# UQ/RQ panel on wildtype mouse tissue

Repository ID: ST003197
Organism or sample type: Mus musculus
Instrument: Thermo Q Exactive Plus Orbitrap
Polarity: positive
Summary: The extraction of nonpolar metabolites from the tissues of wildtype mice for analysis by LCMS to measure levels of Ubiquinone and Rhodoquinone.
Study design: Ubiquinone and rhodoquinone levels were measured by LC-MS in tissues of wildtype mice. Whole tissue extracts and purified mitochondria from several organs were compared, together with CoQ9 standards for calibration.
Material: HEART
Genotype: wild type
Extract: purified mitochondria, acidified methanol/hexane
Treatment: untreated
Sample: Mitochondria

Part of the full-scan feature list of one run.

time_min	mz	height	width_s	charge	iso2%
8.70	867.689	1.6e4	4	-	-
8.70	689.529	1.9e4	17	-	-
8.70	943.730	1.6e4	2	-	-
8.71	633.645	1.8e4	3	-	-
8.71	793.603	2.0e4	1	-	-
8.71	907.846	2.7e4	2	-	-
8.71	788.617	2.5e4	2	-	-
8.71	880.628	1.7e4	2	-	-
8.71	909.257	1.6e4	8	-	-
8.71	922.730	2.3e4	11	-	-
8.71	901.744	1.6e4	1	-	-
8.72	717.556	1.6e4	7	-	-
8.72	774.588	1.6e4	2	-	-
8.73	924.769	1.7e4	4	-	-
8.73	710.508	1.7e4	6	-	-
8.73	649.444	1.7e4	3	-	-
8.73	659.511	1.7e4	10	-	-
8.74	923.759	3.6e4	14	1	-
8.74	869.705	3.3e4	55	-	-
8.74	879.832	3.1e4	4	-	-
8.74	898.750	2.5e4	21	-	-
8.74	835.572	2.4e4	17	-	-
8.74	792.580	2.3e4	7	-	-
8.74	920.707	2.3e4	8	-	-
8.74	774.448	2.1e4	4	-	-
8.74	701.400	2.0e4	2	-	-
8.74	907.657	1.9e4	14	-	-
8.74	891.670	1.8e4	9	-	-
8.74	649.437	1.8e4	2	-	-
8.74	911.699	2.0e4	3	-	-
8.74	746.563	1.7e4	9	-	-
8.74	880.608	1.7e4	2	1	-
8.74	901.753	1.8e4	1	-	-
8.74	943.717	1.7e4	8	1	-
8.74	673.527	1.6e4	2	-	-
8.75	746.556	1.7e4	4	-	-
8.75	748.549	2.5e4	7	-	-
8.75	686.544	2.2e4	6	1	-
8.75	905.850	1.7e4	2	-	-
8.75	790.585	1.6e4	3	-	-
8.75	935.897	1.7e4	4	-	-
8.75	774.439	1.7e4	2	-	-
8.76	909.802	1.8e4	2	-	-
8.76	917.705	1.7e4	2	-	-
8.76	885.684	1.6e4	1	-	-
8.76	870.711	1.6e4	6	-	-
8.77	726.461	1.9e4	1	-	-
8.77	894.706	2.1e4	9	-	-
8.77	786.606	2.0e4	10	-	-
8.77	643.363	1.6e4	1	-	-
8.78	879.620	2.4e4	7	-	-
8.78	701.410	2.0e4	4	-	-
8.78	832.658	1.8e4	1	-	-
8.78	619.433	1.6e4	2	-	-
8.79	677.479	1.6e4	3	-	-
8.79	635.464	3.2e4	17	-	-
8.79	792.573	1.9e4	2	-	-
8.80	879.605	2.5e4	3	-	-
8.80	639.604	2.1e4	1	-	-
8.80	870.713	1.9e4	8	-	-
8.80	790.587	1.9e4	2	-	-
8.80	937.721	1.7e4	3	1	-
8.80	601.468	2.0e4	7	-	-
8.80	935.889	1.8e4	3	-	-
8.80	883.766	1.9e4	1	-	-
8.80	689.523	1.8e4	4	-	-
8.80	880.621	1.8e4	5	-	-
8.80	920.698	1.8e4	1	-	-
8.81	777.583	1.7e4	10	-	-
8.81	793.589	1.7e4	2	-	-
8.81	731.493	2.0e4	5	-	-
8.81	924.768	1.7e4	6	-	-
8.81	730.551	2.1e4	2	-	-
8.81	649.445	1.6e4	3	-	-
8.82	710.512	1.6e4	1	-	-
8.82	686.532	2.2e4	2	-	-
8.82	689.530	1.6e4	2	-	-
8.82	880.611	1.6e4	2	-	-
8.82	774.586	1.8e4	4	-	-
8.82	871.717	1.8e4	4	-	-
8.83	922.730	2.2e4	3	-	-
8.83	863.616	2.1e4	10	1	-
8.83	617.469	1.9e4	24	-	-
8.83	935.897	1.6e4	2	-	-
8.83	902.540	2.2e4	12	-	-
8.83	776.580	2.0e4	18	-	-
8.83	907.871	1.9e4	1	-	-
8.83	639.616	1.9e4	9	-	-
8.84	750.524	2.5e4	19	-	-
8.85	686.530	2.0e4	1	-	-
8.85	697.655	2.9e4	67	1	-
8.85	686.546	2.2e4	2	-	-
8.85	793.598	2.2e4	14	-	-
8.85	880.622	2.0e4	1	1	-
8.85	701.409	2.0e4	2	-	-
8.85	689.526	1.9e4	5	-	-
8.85	907.869	2.0e4	4	-	-
8.86	638.616	3.9e4	33	1	-
8.86	792.576	2.4e4	5	-	-
8.86	642.511	2.9e4	1	-	-
8.86	746.559	1.8e4	2	-	-
8.86	880.616	1.8e4	5	-	-
8.86	677.479	1.7e4	1	-	-
8.86	673.534	1.7e4	4	-	-
8.86	907.655	1.6e4	5	-	-
8.86	911.702	1.9e4	2	-	-
8.86	689.532	1.6e4	1	-	-
8.87	907.848	2.0e4	1	-	-
8.87	748.551	2.2e4	6	-	-
8.87	832.646	1.9e4	10	-	-
8.87	614.485	3.0e4	13	-	-
8.87	924.780	2.0e4	6	-	-
8.87	904.850	1.8e4	1	-	-
8.88	605.418	1.7e4	7	-	-
8.88	686.533	2.1e4	1	-	-
8.88	643.520	1.6e4	16	-	-
8.89	726.455	1.7e4	2	-	-
8.89	903.543	2.2e4	10	1	-
8.89	871.725	2.0e4	3	1	-
8.89	935.887	1.9e4	20	-	-
8.89	693.470	1.9e4	2	-	-
8.89	867.684	1.7e4	10	-	-
8.89	891.668	1.6e4	11	-	-
8.89	701.401	1.8e4	3	-	-
8.89	863.610	1.6e4	1	-	-
8.90	923.766	3.0e4	2	-	-
8.90	661.505	2.6e4	11	-	-
8.90	922.727	2.5e4	5	-	-
8.90	601.468	2.1e4	7	-	-
8.90	925.777	2.0e4	3	-	-
8.90	666.466	1.7e4	26	-	-
8.90	656.526	1.7e4	14	-	-
8.90	677.492	1.7e4	1	-	-
8.92	923.778	2.3e4	1	-	-
8.92	922.738	2.1e4	1	-	-
8.93	911.708	2.1e4	8	-	-
8.93	701.409	1.9e4	3	-	-
8.93	907.655	1.8e4	3	-	-
8.93	727.464	1.8e4	11	-	-
8.93	610.613	6.0e4	42	-	-
8.93	686.419	3.4e4	2	-	-
8.93	791.555	1.8e4	9	-	-
8.94	934.884	3.1e4	67	-	-
8.94	730.563	2.5e4	9	-	-
8.94	923.778	2.3e4	1	-	-
8.94	793.600	2.2e4	7	-	-
8.94	686.544	2.6e4	13	-	-
8.94	746.563	1.8e4	3	-	-
8.94	871.716	1.8e4	7	-	-
8.95	863.612	1.8e4	5	-	-
8.95	879.616	2.4e4	3	-	-
8.95	926.761	1.6e4	3	-	-
8.95	918.860	2.3e4	13	-	-
8.95	939.771	2.1e4	2	-	-
8.95	917.700	1.9e4	9	-	-
8.96	701.400	2.2e4	3	-	-
8.96	645.502	2.2e4	13	-	-
8.96	832.642	1.9e4	2	-	-
8.96	710.506	1.8e4	15	-	-
8.96	753.513	2.6e4	24	1	-
8.96	633.646	2.2e4	4	-	-
8.96	920.705	2.2e4	15	-	-
8.96	792.585	2.1e4	3	-	-
8.96	767.531	2.1e4	75	-	-
8.96	649.443	1.9e4	10	-	-
8.96	746.564	1.7e4	14	-	-
8.97	907.665	1.6e4	1	-	-
8.97	719.552	1.6e4	1	-	-
8.97	885.696	1.6e4	5	-	-
8.97	879.605	2.8e4	9	-	-
8.97	836.581	2.0e4	18	-	-
8.97	751.529	2.0e4	13	-	-
8.97	605.417	1.6e4	3	-	-
8.97	757.465	1.6e4	7	-	-
8.97	924.786	1.6e4	4	-	-
8.98	614.489	2.4e4	1	-	-
8.98	919.696	1.9e4	1	-	-
8.98	641.593	1.6e4	23	-	-
8.98	717.554	1.6e4	13	-	-
8.99	909.682	2.1e4	7	-	-
8.99	899.753	2.0e4	3	-	-
8.99	867.695	1.8e4	2	-	-
8.99	633.636	1.8e4	10	-	-
8.99	726.453	1.7e4	7	-	-
8.99	744.581	1.7e4	10	-	-
9.00	659.515	1.7e4	10	-	-
9.00	689.525	1.7e4	3	-	-
9.00	892.836	1.7e4	2	-	-
9.00	614.484	2.8e4	2	-	-
9.00	605.417	1.7e4	3	-	-
9.00	639.616	1.6e4	6	-	-
9.01	879.615	2.4e4	3	-	-
9.01	748.550	2.2e4	16	1	-
9.01	911.716	2.0e4	3	-	-
9.01	791.547	1.8e4	3	-	-
9.01	792.575	2.4e4	3	-	-
9.01	939.762	1.8e4	3	-	-
9.01	710.499	1.7e4	1	-	-
9.01	751.523	1.7e4	3	-	-
9.02	923.764	3.0e4	5	-	-
9.04	832.636	1.7e4	1	-	-
9.04	649.439	1.9e4	7	-	-
9.05	682.485	2.2e4	48	-	-
9.05	726.457	1.6e4	2	-	-
9.05	614.485	3.1e4	24	-	-
9.05	774.587	1.8e4	16	-	-
9.05	789.618	1.6e4	5	-	-
9.06	751.533	1.6e4	2	-	-
9.06	898.755	2.2e4	5	-	-
9.06	704.518	2.3e4	106	-	-
9.06	792.582	2.2e4	5	-	-
9.06	731.492	2.2e4	18	-	-
9.06	879.618	2.2e4	1	-	-
9.07	610.614	5.7e4	5	-	-
9.07	686.415	3.9e4	10	-	-
9.07	817.453	3.4e4	49	-	-
9.07	894.704	2.2e4	17	-	-
9.07	701.400	2.1e4	5	-	-
9.07	925.772	2.1e4	7	-	-
9.07	863.619	2.0e4	20	-	-
9.07	939.761	1.9e4	4	1	-
9.07	913.728	1.9e4	10	-	-
9.07	836.580	1.9e4	7	-	-
9.07	633.646	1.9e4	3	-	-
9.07	891.670	1.8e4	5	-	-
9.07	867.688	1.7e4	5	1	-
9.07	677.491	1.7e4	4	-	-
9.07	656.528	1.7e4	13	-	-
9.07	924.780	1.7e4	3	-	-
9.07	871.714	1.6e4	2	-	-
9.07	788.896	2.6e4	55	-	-
9.07	922.733	2.5e4	12	-	-
9.07	899.755	1.8e4	7	-	-
9.08	661.505	2.3e4	34	-	-
9.08	909.684	1.8e4	4	-	-
9.08	707.487	1.6e4	5	-	-
9.08	762.562	1.6e4	12	-	-
9.08	721.492	1.6e4	9	-	-
9.08	730.423	2.8e4	19	-	-
9.08	879.604	2.5e4	1	1	-
9.08	601.470	2.3e4	17	-	-
9.08	793.590	2.1e4	2	-	-
9.08	690.527	2.1e4	25	2	-
9.08	819.600	1.9e4	16	1	-
9.08	757.465	1.6e4	7	-	-
9.08	791.553	1.7e4	8	-	-
9.08	751.524	1.7e4	3	-	-
9.10	730.565	1.9e4	2	-	-
9.10	788.613	2.5e4	42	-	-
9.11	879.603	2.1e4	1	-	-
9.11	858.666	1.6e4	14	-	-
9.11	924.771	1.7e4	5	-	-
9.12	767.539	1.6e4	1	-	-
9.12	649.448	1.6e4	2	-	-
9.12	907.870	1.6e4	2	-	-
9.13	639.616	1.6e4	2	-	-
9.14	792.584	2.2e4	6	-	-
9.14	907.660	2.1e4	1	-	-
9.14	793.598	2.0e4	4	-	-
9.14	832.650	1.8e4	6	-	-
9.14	659.516	1.7e4	4	-	-
9.14	686.539	2.2e4	4	-	-
9.14	730.549	2.0e4	1	-	-
9.15	611.632	2.5e4	2	-	-
9.15	751.529	1.9e4	7	-	-
9.15	689.529	1.8e4	15	-	-
9.15	697.651	2.4e4	2	-	-
9.15	701.407	2.1e4	4	-	-
9.15	871.721	1.9e4	4	-	-
9.16	836.579	1.8e4	3	-	-
9.17	610.615	5.7e4	4	-	-
9.17	617.472	1.6e4	1	-	-
9.17	790.589	1.6e4	5	-	-
9.17	690.527	1.8e4	7	-	-
9.18	835.572	2.7e4	14	-	-
9.18	907.647	2.3e4	1	-	-
9.18	898.752	2.2e4	4	-	-
9.18	909.684	2.1e4	3	-	-
9.18	605.417	1.9e4	11	-	-
9.18	649.443	1.8e4	8	-	-
9.18	867.686	1.8e4	6	-	-
9.18	776.586	1.7e4	1	-	-
9.18	871.724	1.7e4	2	1	-
9.18	884.689	1.6e4	4	1	68
9.19	793.591	1.8e4	3	-	-
9.20	730.563	2.4e4	7	-	-
9.20	610.629	5.7e4	1	-	-
9.20	836.576	1.8e4	2	-	-
9.20	907.867	1.6e4	2	-	-
9.21	686.415	3.6e4	7	-	-
9.21	659.513	1.8e4	10	-	-
9.21	744.581	1.6e4	7	-	-
9.21	727.468	1.8e4	1	-	-
9.21	774.579	1.8e4	3	-	-
9.21	832.643	1.7e4	4	-	-
9.21	907.640	1.6e4	1	-	-
9.22	792.575	2.0e4	6	-	-
9.22	911.705	1.9e4	3	-	-
9.23	689.528	1.9e4	17	-	-
9.23	727.462	1.6e4	14	-	-
9.23	907.851	1.7e4	1	-	-
9.23	871.726	1.9e4	2	-	-
9.24	638.617	3.2e4	9	-	-
9.24	923.754	2.4e4	1	-	-
9.24	677.483	1.8e4	6	-	-
9.25	776.575	1.6e4	2	-	-
9.25	907.868	1.8e4	1	-	-
9.25	790.586	1.6e4	8	-	-
9.26	907.669	1.8e4	1	-	-
9.27	880.601	1.7e4	1	-	-
9.27	610.628	5.5e4	2	-	-
9.27	791.557	1.6e4	7	-	-
9.27	819.599	1.6e4	10	-	-
9.27	686.408	3.6e4	1	-	-
9.27	924.775	1.7e4	2	-	-
9.29	793.595	1.9e4	4	-	-
9.29	645.503	2.3e4	38	-	-
9.29	677.488	1.7e4	5	-	-
9.29	883.682	1.6e4	2	-	-
9.29	751.527	2.0e4	6	-	-
9.30	870.707	1.6e4	6	-	-
9.30	880.617	1.6e4	2	-	-
9.30	885.701	1.6e4	5	-	-
9.30	611.618	2.9e4	32	-	-
9.30	832.646	1.8e4	5	-	-
9.30	690.526	1.8e4	12	-	-
9.30	649.440	1.7e4	3	-	-
9.30	744.584	1.6e4	5	-	-
9.31	686.531	2.3e4	4	-	-
9.31	907.664	1.7e4	1	-	-
9.31	601.470	1.9e4	8	-	-
9.31	871.714	1.7e4	2	-	-
9.32	920.706	2.1e4	21	-	-
9.32	907.650	1.8e4	5	-	-
9.32	923.763	2.9e4	13	-	-
9.32	776.581	1.7e4	2	-	-
9.33	919.715	2.9e4	54	-	-
9.33	713.444	2.7e4	9	-	-
9.33	867.691	2.0e4	5	-	-
9.33	629.502	1.8e4	19	-	-
9.33	836.583	1.8e4	16	-	-
9.33	962.913	1.6e4	12	-	-
9.33	748.552	2.3e4	11	-	-
9.33	710.507	1.9e4	9	-	-
9.33	907.869	1.8e4	2	-	-
9.33	870.712	1.6e4	3	-	-
9.34	773.439	4.8e4	25	-	-
9.34	638.644	2.7e4	1	1	-
9.34	835.572	2.2e4	7	-	-
9.34	686.543	2.1e4	3	-	-
9.34	854.580	2.0e4	3	-	-
9.34	917.702	1.9e4	15	-	-
9.34	909.688	1.8e4	13	1	-
9.34	731.497	1.8e4	2	-	-
9.34	879.607	2.8e4	20	1	36
9.34	655.381	1.6e4	4	-	-
9.35	907.856	1.9e4	2	-	-
9.35	777.586	1.6e4	4	-	-
9.36	730.561	2.2e4	8	-	-
9.36	920.715	2.0e4	1	-	-
9.36	835.575	2.4e4	12	-	-
9.36	870.713	1.8e4	5	-	-
9.36	871.725	1.7e4	3	-	-
9.37	673.530	2.0e4	2	-	-
9.37	854.585	1.7e4	2	1	-
9.38	751.526	2.1e4	6	-	-
9.38	880.602	1.7e4	1	-	-
9.38	677.486	1.6e4	2	-	-
9.38	817.454	3.1e4	25	-	-
9.38	730.426	2.9e4	3	-	-
9.38	793.593	1.7e4	3	-	-
9.39	610.615	5.8e4	10	-	-
9.39	686.417	3.7e4	4	-	-
9.39	911.710	2.1e4	12	-	-
9.39	701.400	2.0e4	6	-	-
9.39	898.756	1.9e4	2	-	-
9.39	673.534	1.8e4	7	-	-
9.39	707.483	1.6e4	1	-	-
9.39	932.877	1.6e4	1	-	-
9.39	775.580	1.6e4	9	-	-
9.40	774.586	1.7e4	7	-	-
9.41	677.495	1.7e4	1	-	-
9.41	792.580	2.2e4	9	-	-
9.41	832.646	1.7e4	3	-	-
9.41	896.724	3.2e4	31	-	-
9.41	793.595	2.0e4	1	-	-
9.41	701.402	1.9e4	3	-	-
9.42	767.535	1.9e4	7	1	-
9.42	648.477	1.6e4	3	-	-
9.42	746.562	1.6e4	8	-	-
9.42	610.631	5.7e4	3	-	-
9.42	730.562	2.2e4	8	-	-
9.42	617.470	1.9e4	29	-	-
9.43	638.618	3.1e4	7	-	-
9.43	793.600	1.7e4	1	-	-
9.44	649.446	1.8e4	7	-	-
9.44	858.669	1.6e4	3	-	-
9.44	925.762	1.6e4	5	-	-
9.46	854.579	1.8e4	10	-	-
9.46	629.503	1.7e4	9	-	-
